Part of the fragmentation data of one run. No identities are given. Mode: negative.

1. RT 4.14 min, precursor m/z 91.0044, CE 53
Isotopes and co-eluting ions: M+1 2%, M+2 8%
1. 62.862 = 100

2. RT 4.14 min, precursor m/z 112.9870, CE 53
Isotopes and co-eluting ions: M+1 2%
1. 61.137 = 10
2. 66.314 = 11
3. 68.996 = 100
4. 102.954 = 12

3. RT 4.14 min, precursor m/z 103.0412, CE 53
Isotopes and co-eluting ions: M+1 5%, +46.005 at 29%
1. 52.543 = 32
2. 53.788 = 36
3. 59.014 = 100
4. 77.656 = 40
5. 89.264 = 38
6. 90.181 = 46
7. 103.041 = 92

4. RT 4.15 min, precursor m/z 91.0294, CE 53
1. 54.402 = 37
2. 72.112 = 35
3. 78.760 = 32
4. 91.030 = 100

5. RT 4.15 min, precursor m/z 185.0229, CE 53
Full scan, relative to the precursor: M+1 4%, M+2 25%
1. 54.837 = 73
2. 61.867 = 73
3. 79.988 = 76
4. 81.970 = 86
5. 91.976 = 100
6. 112.675 = 82
7. 121.784 = 87
8. 158.545 = 76

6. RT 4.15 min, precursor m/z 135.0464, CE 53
1. 69.847 = 53
2. 99.578 = 63
3. 105.173 = 60
4. 117.716 = 64
5. 135.047 = 100

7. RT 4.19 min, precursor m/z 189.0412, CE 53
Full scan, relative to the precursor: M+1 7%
1. 62.972 = 36
2. 66.010 = 81
3. 68.998 = 37
4. 99.010 = 45
5. 117.028 = 42
6. 129.021 = 100
7. 135.871 = 40
8. 136.828 = 38
9. 158.818 = 42
10. 189.043 = 44

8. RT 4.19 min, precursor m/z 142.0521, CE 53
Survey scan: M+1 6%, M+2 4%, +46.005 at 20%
1. 58.029 = 16
2. 100.041 = 100
3. 123.896 = 11
4. 142.052 = 17

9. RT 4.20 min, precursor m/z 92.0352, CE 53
1. 60.035 = 23
2. 68.058 = 23
3. 81.552 = 22
4. 86.741 = 27
5. 92.035 = 100

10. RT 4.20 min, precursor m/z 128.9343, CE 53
1. 51.932 = 31
2. 54.156 = 29
3. 71.335 = 32
4. 84.944 = 44
5. 85.030 = 100

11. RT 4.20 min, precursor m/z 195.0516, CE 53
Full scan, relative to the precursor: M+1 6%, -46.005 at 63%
1. 61.248 = 69
2. 62.428 = 74
3. 81.429 = 76
4. 142.143 = 98
5. 160.426 = 100

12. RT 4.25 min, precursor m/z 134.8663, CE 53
1. 56.900 = 7
2. 63.906 = 7
3. 99.927 = 13
4. 134.867 = 100

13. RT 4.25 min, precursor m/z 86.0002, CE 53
1. 50.335 = 20
2. 50.482 = 25
3. 50.492 = 20
4. 66.664 = 24
5. 67.138 = 23
6. 81.605 = 25
7. 86.000 = 100

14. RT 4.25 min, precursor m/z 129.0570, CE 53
1. 84.944 = 56
2. 85.030 = 100
3. 91.976 = 40
4. 101.026 = 51
5. 129.058 = 33

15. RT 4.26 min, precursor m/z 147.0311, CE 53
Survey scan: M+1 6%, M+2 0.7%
1. 53.074 = 45
2. 60.646 = 56
3. 61.847 = 47
4. 64.152 = 61
5. 73.621 = 60
6. 93.193 = 57
7. 107.172 = 54
8. 108.214 = 52
9. 130.025 = 100

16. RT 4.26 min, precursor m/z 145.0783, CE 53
1. 51.348 = 22
2. 72.856 = 23
3. 74.798 = 23
4. 80.772 = 24
5. 98.043 = 22
6. 102.597 = 24
7. 103.486 = 21
8. 128.234 = 21
9. 141.493 = 27
10. 145.078 = 100

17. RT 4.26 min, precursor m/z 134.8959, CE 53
1. 53.968 = 34
2. 134.896 = 100

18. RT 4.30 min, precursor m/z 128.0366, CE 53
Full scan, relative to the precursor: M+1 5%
1. 64.035 = 28
2. 91.977 = 29
3. 122.905 = 25
4. 128.037 = 100

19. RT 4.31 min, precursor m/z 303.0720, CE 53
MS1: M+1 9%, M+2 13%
1. 65.684 = 84
2. 75.231 = 86
3. 105.546 = 88
4. 119.907 = 100
5. 131.989 = 91
6. 146.123 = 95

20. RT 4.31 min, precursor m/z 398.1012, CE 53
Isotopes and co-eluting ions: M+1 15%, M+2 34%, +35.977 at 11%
1. 66.813 = 71
2. 67.761 = 89
3. 92.532 = 81
4. 289.133 = 96
5. 294.448 = 100

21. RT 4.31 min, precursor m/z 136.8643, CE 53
1. 91.974 = 29
2. 93.035 = 100
3. 99.926 = 22
4. 112.859 = 24
5. 136.864 = 73

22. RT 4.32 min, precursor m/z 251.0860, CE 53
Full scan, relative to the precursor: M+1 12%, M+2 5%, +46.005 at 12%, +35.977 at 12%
1. 58.990 = 100
2. 109.132 = 95
3. 124.153 = 87
4. 130.008 = 84

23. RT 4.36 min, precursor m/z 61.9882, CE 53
1. 61.988 = 100

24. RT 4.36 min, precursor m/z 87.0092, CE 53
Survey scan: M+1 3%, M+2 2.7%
1. 51.119 = 28
2. 51.717 = 27
3. 53.874 = 25
4. 82.796 = 31
5. 83.134 = 33
6. 87.009 = 100

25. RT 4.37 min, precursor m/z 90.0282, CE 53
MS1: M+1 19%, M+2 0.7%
1. 51.704 = 4
2. 56.198 = 5
3. 90.028 = 100

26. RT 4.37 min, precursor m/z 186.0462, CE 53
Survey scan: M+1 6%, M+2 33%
1. 66.008 = 26
2. 82.099 = 26
3. 91.974 = 41
4. 114.026 = 86
5. 173.019 = 27
6. 186.047 = 100

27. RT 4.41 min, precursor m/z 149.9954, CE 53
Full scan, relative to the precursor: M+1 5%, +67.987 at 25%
1. 63.609 = 45
2. 78.189 = 47
3. 78.735 = 42
4. 83.858 = 45
5. 85.465 = 47
6. 89.545 = 42
7. 91.978 = 100
8. 106.006 = 47
9. 130.645 = 47
10. 149.996 = 54

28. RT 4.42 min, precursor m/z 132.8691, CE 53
1. 83.893 = 9
2. 91.974 = 10
3. 132.869 = 100

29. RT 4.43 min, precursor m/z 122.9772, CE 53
1. 79.958 = 100
2. 80.984 = 7
3. 82.968 = 7
4. 94.981 = 12
5. 122.977 = 17

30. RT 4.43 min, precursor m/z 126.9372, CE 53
1. 55.145 = 51
2. 56.879 = 48
3. 57.692 = 52
4. 69.113 = 55
5. 82.946 = 100
6. 91.975 = 58

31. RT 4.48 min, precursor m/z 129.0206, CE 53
1. 76.861 = 79
2. 85.030 = 100
3. 85.783 = 79

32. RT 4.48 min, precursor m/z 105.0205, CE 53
1. 72.994 = 63
2. 73.988 = 36
3. 75.009 = 64
4. 91.972 = 85
5. 91.978 = 94
6. 105.020 = 100

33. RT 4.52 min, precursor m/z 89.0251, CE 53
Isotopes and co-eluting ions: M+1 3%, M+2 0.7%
1. 71.014 = 3
2. 87.009 = 2
3. 89.025 = 100

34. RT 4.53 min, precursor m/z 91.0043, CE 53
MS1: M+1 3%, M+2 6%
1. 50.926 = 98
2. 52.040 = 100
3. 58.009 = 92
4. 58.038 = 100
5. 61.043 = 92
6. 66.889 = 96
7. 67.093 = 93
8. 68.945 = 89
9. 75.890 = 88
10. 78.943 = 93

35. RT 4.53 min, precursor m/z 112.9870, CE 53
1. 51.472 = 10
2. 53.712 = 10
3. 61.283 = 12
4. 68.996 = 100
5. 91.975 = 46
6. 100.843 = 14

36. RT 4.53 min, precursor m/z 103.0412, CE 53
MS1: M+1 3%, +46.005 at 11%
1. 59.014 = 100
2. 64.051 = 45
3. 73.030 = 57
4. 103.041 = 88

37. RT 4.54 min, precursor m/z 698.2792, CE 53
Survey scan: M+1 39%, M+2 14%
1. 79.958 = 100
2. 80.966 = 60
3. 81.869 = 35
4. 256.261 = 42
5. 310.216 = 41
6. 333.193 = 40
7. 373.042 = 45
8. 428.461 = 48

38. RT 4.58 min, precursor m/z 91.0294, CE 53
1. 55.329 = 24
2. 57.259 = 27
3. 74.370 = 27
4. 78.352 = 29
5. 91.029 = 100

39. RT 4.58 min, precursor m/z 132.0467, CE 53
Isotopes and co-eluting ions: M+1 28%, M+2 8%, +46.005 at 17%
1. 67.002 = 28
2. 91.976 = 100
3. 110.140 = 31
4. 132.047 = 65

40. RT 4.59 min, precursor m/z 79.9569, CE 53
1. 50.613 = 4
2. 52.665 = 4
3. 54.840 = 4
4. 58.302 = 4
5. 61.943 = 4
6. 74.652 = 5
7. 79.958 = 100

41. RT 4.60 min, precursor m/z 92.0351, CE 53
1. 51.885 = 23
2. 59.107 = 25
3. 67.901 = 23
4. 83.283 = 27
5. 92.035 = 100

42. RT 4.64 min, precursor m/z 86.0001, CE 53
1. 51.925 = 22
2. 61.907 = 23
3. 70.991 = 24
4. 84.034 = 28
5. 86.000 = 100

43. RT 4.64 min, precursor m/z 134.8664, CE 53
1. 91.973 = 24
2. 91.979 = 13
3. 99.927 = 21
4. 134.867 = 100

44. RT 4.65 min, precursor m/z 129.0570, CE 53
1. 54.529 = 59
2. 58.269 = 58
3. 69.270 = 61
4. 81.711 = 73
5. 83.552 = 70
6. 85.030 = 100

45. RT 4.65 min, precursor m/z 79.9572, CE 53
1. 59.101 = 4
2. 60.158 = 4
3. 79.958 = 100

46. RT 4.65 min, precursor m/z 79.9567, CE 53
1. 51.532 = 5
2. 52.289 = 4
3. 53.315 = 4
4. 58.480 = 4
5. 59.675 = 4
6. 71.023 = 5
7. 79.958 = 100

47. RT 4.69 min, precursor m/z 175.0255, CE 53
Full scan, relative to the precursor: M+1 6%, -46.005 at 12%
1. 54.443 = 30
2. 58.331 = 33
3. 81.704 = 28
4. 84.391 = 33
5. 87.009 = 100
6. 91.975 = 65
7. 110.722 = 28
8. 170.321 = 35

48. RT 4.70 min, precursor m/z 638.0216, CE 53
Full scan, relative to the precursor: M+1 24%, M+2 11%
1. 54.434 = 77
2. 72.504 = 70
3. 97.440 = 69
4. 98.666 = 76
5. 127.754 = 79
6. 164.174 = 93
7. 284.449 = 81
8. 306.606 = 100
9. 321.174 = 93

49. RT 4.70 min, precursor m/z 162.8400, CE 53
1. 54.567 = 51
2. 60.332 = 50
3. 65.844 = 48
4. 66.697 = 62
5. 73.829 = 48
6. 76.389 = 55
7. 85.775 = 55
8. 101.939 = 66
9. 130.958 = 63
10. 162.840 = 100

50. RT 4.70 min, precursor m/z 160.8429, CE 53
1. 86.014 = 50
2. 91.972 = 100
3. 91.978 = 82
4. 160.844 = 77

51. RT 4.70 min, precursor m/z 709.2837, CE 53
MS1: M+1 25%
1. 79.958 = 100
2. 101.983 = 19
3. 142.818 = 27
4. 211.101 = 26
5. 338.404 = 24
6. 360.875 = 25
7. 440.392 = 26
8. 496.277 = 39

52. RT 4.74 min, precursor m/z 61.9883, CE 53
1. 61.988 = 100

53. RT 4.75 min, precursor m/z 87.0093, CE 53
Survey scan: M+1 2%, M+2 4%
1. 54.252 = 25
2. 63.043 = 24
3. 68.291 = 24
4. 87.009 = 100

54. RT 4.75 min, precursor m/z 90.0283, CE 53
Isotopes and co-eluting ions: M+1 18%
1. 53.504 = 5
2. 57.368 = 5
3. 74.369 = 6
4. 81.995 = 6
5. 90.028 = 100

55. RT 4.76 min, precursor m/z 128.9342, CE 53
1. 65.532 = 80
2. 74.674 = 90
3. 85.030 = 100
4. 94.476 = 88
5. 101.700 = 96
6. 119.012 = 89

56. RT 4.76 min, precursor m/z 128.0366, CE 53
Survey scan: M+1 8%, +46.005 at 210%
1. 54.911 = 37
2. 57.000 = 33
3. 91.977 = 62
4. 105.849 = 40
5. 128.037 = 100

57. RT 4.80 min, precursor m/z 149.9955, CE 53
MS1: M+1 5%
1. 51.999 = 66
2. 62.894 = 78
3. 106.006 = 100
4. 149.996 = 98

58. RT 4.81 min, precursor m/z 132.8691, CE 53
1. 54.070 = 7
2. 71.014 = 7
3. 96.926 = 8
4. 117.869 = 8
5. 132.869 = 100

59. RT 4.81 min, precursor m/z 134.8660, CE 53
1. 99.927 = 17
2. 121.850 = 7
3. 134.867 = 100

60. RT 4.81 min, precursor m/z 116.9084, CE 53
1. 50.937 = 56
2. 62.251 = 60
3. 79.240 = 77
4. 97.401 = 70
5. 99.927 = 100

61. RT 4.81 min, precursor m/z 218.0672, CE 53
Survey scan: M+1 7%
1. 66.588 = 92
2. 74.853 = 90
3. 85.124 = 86
4. 100.455 = 90
5. 113.488 = 100
6. 114.425 = 83
7. 155.107 = 87

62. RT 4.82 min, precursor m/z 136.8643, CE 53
1. 66.035 = 9
2. 93.047 = 100
3. 136.864 = 15

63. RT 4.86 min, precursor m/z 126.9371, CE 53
1. 52.048 = 65
2. 68.959 = 91
3. 91.083 = 70
4. 91.973 = 100

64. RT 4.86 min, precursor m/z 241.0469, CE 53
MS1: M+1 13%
1. 62.081 = 12
2. 91.975 = 36
3. 111.021 = 100
4. 117.864 = 14
5. 163.810 = 14
6. 241.048 = 18

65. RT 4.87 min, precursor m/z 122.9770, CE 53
1. 79.958 = 100
2. 90.066 = 7
3. 94.982 = 16
4. 122.977 = 20

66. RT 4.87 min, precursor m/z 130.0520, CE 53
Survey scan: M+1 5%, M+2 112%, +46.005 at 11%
1. 58.030 = 100
2. 65.559 = 68
3. 70.444 = 100
4. 80.679 = 85
5. 88.041 = 91
6. 101.812 = 76
7. 119.579 = 86

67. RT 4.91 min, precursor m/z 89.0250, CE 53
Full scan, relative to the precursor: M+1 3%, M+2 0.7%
1. 71.014 = 3
2. 87.010 = 2
3. 89.025 = 100

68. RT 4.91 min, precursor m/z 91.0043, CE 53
1. 60.920 = 86
2. 76.294 = 100

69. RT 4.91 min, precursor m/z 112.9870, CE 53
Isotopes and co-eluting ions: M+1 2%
1. 68.996 = 100
2. 69.363 = 19
3. 86.157 = 18
4. 109.866 = 17

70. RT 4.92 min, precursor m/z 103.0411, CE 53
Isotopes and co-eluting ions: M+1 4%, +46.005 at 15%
1. 57.034 = 45
2. 59.014 = 100
3. 73.030 = 43
4. 103.041 = 49

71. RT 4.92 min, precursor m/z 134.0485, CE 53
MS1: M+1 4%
1. 65.015 = 12
2. 81.928 = 11
3. 91.976 = 29
4. 96.863 = 12
5. 107.038 = 34
6. 134.049 = 100

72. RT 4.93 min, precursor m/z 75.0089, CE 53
1. 56.806 = 33
2. 59.140 = 28
3. 75.009 = 100

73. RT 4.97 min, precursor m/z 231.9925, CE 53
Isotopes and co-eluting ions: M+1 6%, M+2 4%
1. 79.958 = 21
2. 94.861 = 20
3. 107.039 = 56
4. 108.047 = 100
5. 108.054 = 28
6. 146.035 = 18
7. 152.037 = 49
8. 231.993 = 36

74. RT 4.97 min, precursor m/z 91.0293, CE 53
1. 51.487 = 35
2. 52.201 = 34
3. 59.829 = 32
4. 79.526 = 32
5. 91.029 = 100

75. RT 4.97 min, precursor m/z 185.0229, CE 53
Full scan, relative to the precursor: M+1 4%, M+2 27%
1. 82.865 = 50
2. 91.976 = 100
3. 141.724 = 55
4. 167.571 = 56

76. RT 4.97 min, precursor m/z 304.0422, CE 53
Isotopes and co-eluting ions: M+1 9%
1. 60.525 = 83
2. 66.142 = 70
3. 108.500 = 83
4. 111.021 = 100
5. 115.755 = 80
6. 120.537 = 78
7. 175.552 = 89

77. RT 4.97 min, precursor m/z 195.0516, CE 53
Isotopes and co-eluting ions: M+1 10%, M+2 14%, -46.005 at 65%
1. 73.532 = 73
2. 80.695 = 70
3. 93.748 = 81
4. 145.472 = 87
5. 153.233 = 100

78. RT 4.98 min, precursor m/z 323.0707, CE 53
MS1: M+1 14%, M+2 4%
1. 56.969 = 51
2. 91.975 = 95
3. 114.069 = 53
4. 115.007 = 58
5. 118.063 = 58
6. 132.047 = 72
7. 176.018 = 100
8. 220.223 = 61
9. 275.859 = 66

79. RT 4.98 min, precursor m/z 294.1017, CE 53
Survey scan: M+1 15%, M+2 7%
1. 69.932 = 22
2. 71.983 = 24
3. 79.958 = 100
4. 189.201 = 26
5. 294.104 = 54

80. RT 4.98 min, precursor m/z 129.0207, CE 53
1. 61.393 = 61
2. 74.937 = 68
3. 85.030 = 100

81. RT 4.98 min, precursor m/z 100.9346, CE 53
1. 50.694 = 91
2. 52.539 = 95
3. 62.926 = 100

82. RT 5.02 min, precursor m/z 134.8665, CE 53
1. 64.954 = 11
2. 99.926 = 16
3. 134.867 = 100

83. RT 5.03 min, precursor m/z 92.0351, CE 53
1. 54.593 = 25
2. 72.543 = 24
3. 84.224 = 23
4. 92.035 = 100

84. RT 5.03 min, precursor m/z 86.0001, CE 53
1. 61.957 = 22
2. 62.055 = 24
3. 68.179 = 23
4. 73.675 = 22
5. 86.000 = 100

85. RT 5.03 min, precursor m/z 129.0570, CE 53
1. 69.073 = 50
2. 84.944 = 83
3. 85.030 = 70
4. 91.975 = 100
5. 94.077 = 58
6. 100.972 = 55
7. 124.882 = 61

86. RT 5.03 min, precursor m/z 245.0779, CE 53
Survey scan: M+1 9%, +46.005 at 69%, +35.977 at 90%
1. 58.030 = 100
2. 75.053 = 60
3. 75.986 = 67
4. 91.975 = 100
5. 100.927 = 82
6. 153.158 = 77
7. 177.817 = 61

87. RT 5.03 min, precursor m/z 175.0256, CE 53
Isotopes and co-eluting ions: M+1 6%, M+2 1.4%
1. 80.003 = 42
2. 91.973 = 100
3. 93.003 = 43
4. 107.861 = 43
5. 116.052 = 92

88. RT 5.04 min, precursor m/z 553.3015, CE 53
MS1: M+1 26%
1. 58.236 = 28
2. 66.255 = 26
3. 82.576 = 34
4. 90.024 = 32
5. 91.974 = 100
6. 121.465 = 32
7. 553.300 = 63

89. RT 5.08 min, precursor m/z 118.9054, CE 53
1. 51.918 = 22
2. 72.993 = 100
3. 75.009 = 58
4. 101.026 = 33

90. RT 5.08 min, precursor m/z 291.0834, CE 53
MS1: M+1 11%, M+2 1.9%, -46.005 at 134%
1. 52.061 = 27
2. 53.064 = 27
3. 79.000 = 33
4. 89.903 = 35
5. 245.079 = 100
6. 275.976 = 40

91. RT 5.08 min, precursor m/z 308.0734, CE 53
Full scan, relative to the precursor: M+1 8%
1. 51.937 = 47
2. 59.915 = 41
3. 61.988 = 100
4. 69.932 = 45

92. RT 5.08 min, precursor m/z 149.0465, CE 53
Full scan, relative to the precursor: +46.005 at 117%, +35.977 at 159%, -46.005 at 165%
1. 52.567 = 67
2. 68.241 = 73
3. 91.972 = 90
4. 118.175 = 100
5. 130.119 = 98

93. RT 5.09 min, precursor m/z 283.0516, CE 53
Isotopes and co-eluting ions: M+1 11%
1. 55.626 = 68
2. 63.145 = 67
3. 72.138 = 70
4. 103.645 = 89
5. 107.748 = 76
6. 113.677 = 100
7. 129.077 = 91
8. 149.137 = 89
9. 186.251 = 100
10. 260.716 = 88

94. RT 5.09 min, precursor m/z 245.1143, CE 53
1. 58.030 = 97
2. 59.014 = 78
3. 62.037 = 27
4. 82.030 = 36
5. 84.010 = 82
6. 112.042 = 70
7. 155.048 = 66
8. 172.895 = 33
9. 245.115 = 100

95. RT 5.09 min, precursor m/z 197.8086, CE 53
1. 53.844 = 29
2. 54.905 = 36
3. 76.204 = 37
4. 83.984 = 36
5. 104.359 = 38
6. 142.393 = 37
7. 156.476 = 35
8. 162.840 = 100

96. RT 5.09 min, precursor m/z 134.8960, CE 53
1. 115.106 = 29
2. 134.896 = 100

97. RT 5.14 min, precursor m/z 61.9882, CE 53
1. 61.988 = 100

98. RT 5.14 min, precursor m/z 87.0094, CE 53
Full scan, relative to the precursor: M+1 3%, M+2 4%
1. 52.437 = 19
2. 54.441 = 17
3. 69.501 = 19
4. 69.823 = 18
5. 87.009 = 100

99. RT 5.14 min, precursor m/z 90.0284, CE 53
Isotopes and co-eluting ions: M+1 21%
1. 67.009 = 5
2. 80.065 = 6
3. 90.028 = 100

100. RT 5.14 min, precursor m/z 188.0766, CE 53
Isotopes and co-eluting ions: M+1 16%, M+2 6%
1. 58.030 = 44
2. 59.033 = 26
3. 61.031 = 21
4. 81.066 = 18
5. 108.047 = 100

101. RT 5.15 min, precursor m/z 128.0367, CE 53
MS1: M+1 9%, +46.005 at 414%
1. 74.008 = 42
2. 91.975 = 61
3. 122.895 = 52
4. 128.037 = 100

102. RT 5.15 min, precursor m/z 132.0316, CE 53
1. 50.548 = 57
2. 59.257 = 67
3. 70.030 = 100
4. 90.765 = 65
5. 97.780 = 72
6. 118.172 = 72
7. 118.880 = 69
8. 123.975 = 68

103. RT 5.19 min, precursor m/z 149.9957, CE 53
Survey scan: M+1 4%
1. 72.030 = 57
2. 78.998 = 74
3. 90.903 = 64
4. 100.879 = 72
5. 149.996 = 100

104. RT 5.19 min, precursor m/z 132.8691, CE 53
1. 52.755 = 8
2. 57.751 = 8
3. 69.186 = 10
4. 106.424 = 10
5. 110.120 = 9
6. 112.330 = 10
7. 117.720 = 8
8. 132.869 = 100

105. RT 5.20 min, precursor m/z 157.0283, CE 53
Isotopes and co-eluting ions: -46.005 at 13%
1. 51.669 = 72
2. 54.148 = 72
3. 93.980 = 82
4. 116.548 = 79
5. 139.353 = 100

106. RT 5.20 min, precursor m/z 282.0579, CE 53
1. 72.918 = 75
2. 73.227 = 73
3. 117.098 = 100
4. 126.336 = 88
5. 145.536 = 88

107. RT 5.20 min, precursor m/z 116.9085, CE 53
1. 72.887 = 23
2. 73.030 = 31
3. 99.927 = 100
4. 112.109 = 28

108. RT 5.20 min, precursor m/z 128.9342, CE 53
1. 63.992 = 50
2. 80.923 = 58
3. 84.944 = 100
4. 85.030 = 64

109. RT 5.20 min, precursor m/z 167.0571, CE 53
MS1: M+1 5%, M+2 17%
1. 51.413 = 66
2. 54.450 = 78
3. 72.101 = 71
4. 83.813 = 73
5. 86.276 = 93
6. 91.976 = 100
7. 123.740 = 86
8. 124.378 = 87

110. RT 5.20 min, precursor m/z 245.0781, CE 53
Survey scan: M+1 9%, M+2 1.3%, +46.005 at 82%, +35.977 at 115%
1. 66.202 = 34
2. 71.530 = 31
3. 79.514 = 34
4. 81.159 = 32
5. 88.325 = 33
6. 91.974 = 100
7. 102.515 = 33
8. 103.062 = 33
9. 115.296 = 32
10. 136.165 = 39

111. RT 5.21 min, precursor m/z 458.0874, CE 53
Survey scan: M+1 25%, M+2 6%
1. 56.288 = 43
2. 74.546 = 43
3. 76.510 = 42
4. 79.958 = 57
5. 91.975 = 100
6. 132.046 = 62
7. 142.706 = 45
8. 148.531 = 48
9. 289.396 = 48

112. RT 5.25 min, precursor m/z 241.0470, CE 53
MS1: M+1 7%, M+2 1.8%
1. 51.577 = 6
2. 85.132 = 7
3. 86.692 = 7
4. 87.799 = 6
5. 91.977 = 8
6. 111.021 = 100
7. 121.293 = 7
8. 187.554 = 8
9. 241.047 = 19

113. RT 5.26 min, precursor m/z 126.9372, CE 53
1. 53.379 = 61
2. 54.822 = 68
3. 61.361 = 58
4. 75.830 = 69
5. 82.442 = 66
6. 82.947 = 100
7. 83.211 = 79
8. 91.976 = 81
9. 92.324 = 71

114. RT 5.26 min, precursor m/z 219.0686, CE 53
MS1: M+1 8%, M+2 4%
1. 65.370 = 15
2. 109.647 = 14
3. 115.022 = 62
4. 116.259 = 14
5. 136.483 = 16
6. 137.728 = 14
7. 219.069 = 100

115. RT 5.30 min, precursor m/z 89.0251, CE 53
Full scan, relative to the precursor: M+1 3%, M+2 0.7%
1. 71.014 = 3
2. 87.009 = 2
3. 89.025 = 100

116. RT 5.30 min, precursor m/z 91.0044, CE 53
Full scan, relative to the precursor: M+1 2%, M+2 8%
1. 50.862 = 92
2. 65.360 = 100

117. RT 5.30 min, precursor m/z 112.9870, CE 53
1. 63.308 = 10
2. 64.342 = 10
3. 68.996 = 100
4. 83.140 = 13
5. 93.911 = 13
6. 101.328 = 13

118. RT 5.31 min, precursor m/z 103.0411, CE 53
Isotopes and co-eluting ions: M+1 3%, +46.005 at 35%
1. 57.035 = 35
2. 59.014 = 100
3. 60.048 = 35
4. 73.030 = 60
5. 74.062 = 38
6. 74.918 = 38
7. 79.000 = 53
8. 103.041 = 58

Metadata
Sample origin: Rattus norvegicus
Instrument: Thermo Q Exactive Orbitrap
Material: serum
Time: 3 weeks treatment
Treatment: vehicle (saline)
Health: control (group housed)
Run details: chromatography: HILIC; SeQuant ZIC-HILIC (150 x 2.1mm,5um); group: Control
Data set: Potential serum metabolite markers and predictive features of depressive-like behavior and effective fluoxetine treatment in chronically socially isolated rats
